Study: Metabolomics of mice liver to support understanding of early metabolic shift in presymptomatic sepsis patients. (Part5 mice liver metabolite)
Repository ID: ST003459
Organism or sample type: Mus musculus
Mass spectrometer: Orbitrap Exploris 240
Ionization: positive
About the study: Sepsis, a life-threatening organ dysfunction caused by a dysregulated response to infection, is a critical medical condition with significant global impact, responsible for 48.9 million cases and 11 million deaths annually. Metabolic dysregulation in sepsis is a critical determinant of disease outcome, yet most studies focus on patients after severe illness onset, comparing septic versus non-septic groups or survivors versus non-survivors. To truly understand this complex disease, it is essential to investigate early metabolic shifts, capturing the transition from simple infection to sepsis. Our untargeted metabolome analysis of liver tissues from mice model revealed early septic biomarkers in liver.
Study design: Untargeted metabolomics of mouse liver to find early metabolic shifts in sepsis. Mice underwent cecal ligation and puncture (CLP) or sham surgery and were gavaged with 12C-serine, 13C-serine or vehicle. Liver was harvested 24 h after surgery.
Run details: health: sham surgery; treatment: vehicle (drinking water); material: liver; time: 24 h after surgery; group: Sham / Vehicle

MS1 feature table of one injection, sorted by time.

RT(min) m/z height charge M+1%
6.26 239.137 3.5e5 - -
6.26 372.187 3.2e5 - -
6.26 296.158 1.8e5 - -
6.26 274.176 1.7e5 - -
6.26 187.144 1.7e5 - -
6.26 170.117 1.3e5 - -
6.26 332.218 1.1e5 - -
6.26 185.128 1.1e5 - -
6.26 416.196 8.8e4 - -
6.27 516.726 3.6e5 2 54
6.27 581.337 1.4e5 2 62
6.28 263.140 7.7e5 1 17
6.28 281.113 5.7e5 - -
6.28 209.138 3.1e5 - -
6.28 147.076 2.2e5 - -
6.28 320.128 1.9e5 - -
6.29 348.138 9.7e5 1 19
6.29 362.217 4.0e5 - -
6.29 625.003 3.9e5 3 119
6.29 275.160 2.7e5 - -
6.29 304.187 2.4e5 - -
6.29 584.477 1.9e5 - -
6.29 326.169 1.7e5 - -
6.29 329.218 1.6e5 - -
6.29 695.587 1.2e5 - -
6.29 581.988 1.1e5 - -
6.31 575.658 1.0e6 3 73
6.31 691.190 9.9e5 - -
6.31 575.825 9.5e5 - -
6.31 862.733 9.1e5 2 170
6.31 358.207 6.1e5 - -
6.31 575.491 5.5e5 - -
6.31 701.372 4.0e5 - -
6.31 576.159 3.5e5 - -
6.31 481.940 3.4e5 3 99
6.31 701.171 3.2e5 - -
6.31 527.355 3.2e5 - -
6.31 701.572 3.1e5 - -
6.31 695.185 3.1e5 - -
6.31 694.984 2.8e5 - -
6.31 606.323 2.6e5 - -
6.31 701.773 2.3e5 - -
6.31 539.302 2.3e5 3 97
6.31 695.385 2.1e5 - -
6.31 694.785 1.9e5 - -
6.31 293.150 1.8e5 - -
6.31 330.212 1.7e5 - -
6.31 371.193 1.7e5 - -
6.31 868.479 1.6e5 - -
6.31 722.408 1.5e5 - -
6.31 341.181 1.5e5 - -
6.31 876.463 1.3e5 - -
6.31 705.768 1.2e5 - -
6.31 876.214 1.0e5 - -
6.31 76.755 9.3e4 - -
6.31 868.729 9.1e4 - -
6.31 122.096 9.0e4 - -
6.32 253.152 8.8e5 - -
6.32 441.788 8.0e5 2 59
6.32 302.207 7.0e5 1 17
6.32 534.262 6.4e5 2 56
6.32 72.081 3.9e5 - -
6.32 227.175 3.5e5 - -
6.32 324.189 3.1e5 - -
6.32 213.160 2.5e5 - -
6.32 649.016 1.9e5 3 73
6.32 132.102 1.7e5 - -
6.32 294.861 1.4e5 3 66
6.32 486.309 1.2e5 - -
6.32 505.620 1.2e5 - -
6.33 267.134 9.3e5 1 14
6.33 308.161 5.4e5 - -
6.33 239.137 4.6e5 - -
6.33 295.165 2.9e5 - -
6.33 289.116 2.8e5 - -
6.33 704.996 2.8e5 - -
6.33 169.086 2.6e5 - -
6.33 330.143 2.3e5 - -
6.33 266.139 2.2e5 - -
6.33 300.192 1.6e5 - -
6.33 187.096 1.3e5 - -
6.33 284.170 1.2e5 - -
6.33 204.123 1.2e5 - -
6.33 880.742 1.2e5 - -
6.33 704.595 1.2e5 - -
6.33 880.994 9.9e4 - -
6.33 109.065 9.1e4 - -
6.33 266.148 8.7e4 - -
6.34 259.105 9.9e5 - -
6.34 601.854 6.2e5 2 60
6.34 120.081 4.9e5 - -
6.34 183.102 3.9e5 - -
6.34 612.845 1.9e5 2 63
6.34 379.712 1.6e5 - -
6.34 750.884 1.5e5 - -
6.34 278.186 1.5e5 - -
6.34 199.144 1.4e5 - -
6.34 152.020 1.1e5 - -
6.35 292.129 2.9e5 - -
6.35 172.133 2.0e5 - -
6.35 694.905 1.4e5 - -
6.35 659.385 1.1e5 - -
6.35 353.722 9.9e4 - -
6.35 158.096 8.9e4 - -
6.36 436.237 2.8e5 2 39
6.36 696.372 2.8e5 3 102
6.36 452.255 2.5e5 - -
6.36 441.264 2.5e5 - -
6.36 418.265 2.5e5 - -
6.36 467.734 2.4e5 - -
6.36 678.340 2.0e5 - -
6.36 503.325 1.9e5 - -
6.36 726.894 1.9e5 2 70
6.36 836.116 1.8e5 3 141
6.36 590.333 1.0e5 - -
6.37 265.155 9.1e5 1 16
6.37 537.327 7.0e5 2 55
6.37 627.590 6.7e5 2 44
6.37 627.340 6.5e5 2 85
6.37 691.353 3.3e5 - -
6.37 565.305 1.8e5 3 84
6.37 584.376 1.2e5 - -
6.37 522.292 1.2e5 - -
6.37 203.053 8.3e4 - -
6.38 272.186 1.0e6 1 15
6.38 253.164 4.2e5 - -
6.38 333.156 2.9e5 - -
6.38 416.213 2.8e5 - -
6.38 329.150 2.7e5 - -
6.38 261.127 2.3e5 - -
6.38 188.152 1.7e5 - -
6.38 715.180 1.6e5 - -
6.38 595.006 1.5e5 3 114
6.38 632.305 9.8e4 - -
6.38 858.012 9.7e4 - -
6.38 516.319 9.2e4 - -
6.38 717.683 8.7e4 - -
6.39 540.664 3.4e5 3 86
6.39 102.091 1.3e5 - -
6.39 283.213 8.8e4 - -
6.41 163.075 2.6e5 - -
6.41 591.325 2.1e5 - -
6.41 576.827 1.3e5 2 63
6.41 384.887 1.0e5 3 44
6.41 121.065 1.0e5 - -
6.41 379.220 9.2e4 - -
6.42 306.145 5.8e5 - -
6.42 149.074 2.4e5 - -
6.42 276.134 2.1e5 - -
6.42 301.119 2.0e5 - -
6.42 278.232 1.4e5 - -
6.42 211.144 9.8e4 - -
6.43 402.233 7.1e5 1 19
6.43 418.753 4.5e5 2 51
6.43 324.189 2.1e5 - -
6.44 105.033 9.9e5 - -
6.44 431.261 4.3e5 - -
6.44 632.011 2.4e5 3 94
6.44 524.598 1.9e5 3 87
6.44 491.253 1.7e5 - -
6.44 417.745 1.4e5 - -
6.44 374.239 1.4e5 - -
6.44 279.135 1.1e5 - -
6.44 252.079 1.1e5 - -
6.45 260.130 4.0e5 - -
6.45 390.202 3.8e5 - -
6.45 724.380 3.3e5 - -
6.45 281.150 3.2e5 - -
6.45 701.912 2.7e5 2 63
6.45 780.947 2.3e5 2 81
6.45 583.880 2.1e5 - -
6.45 724.631 2.0e5 - -
6.45 202.180 1.8e5 - -
6.45 686.390 1.7e5 2 67
6.45 613.331 1.3e5 - -
6.45 712.904 8.1e4 - -
6.45 160.097 7.9e4 - -
6.46 202.107 8.4e5 - -
6.46 216.123 7.7e5 - -
6.46 272.089 7.4e5 - -
6.46 332.218 2.1e5 - -
6.46 156.102 2.0e5 - -
6.46 701.377 1.7e5 - -
6.46 198.112 1.4e5 - -
6.46 174.112 1.1e5 - -
6.46 462.291 1.1e5 - -
6.46 316.223 1.1e5 - -
6.47 658.360 5.0e5 2 70
6.47 733.903 3.1e5 2 86
6.47 784.417 3.0e5 3 79
6.47 711.400 2.5e5 2 73
6.47 678.109 2.5e5 - -
6.47 678.359 2.1e5 - -
6.47 588.564 2.0e5 - -
6.47 583.379 1.8e5 - -
6.47 623.978 1.5e5 3 121
6.47 389.588 1.5e5 - -
6.47 677.859 1.3e5 - -
6.47 695.867 1.3e5 - -
6.47 704.387 1.3e5 - -
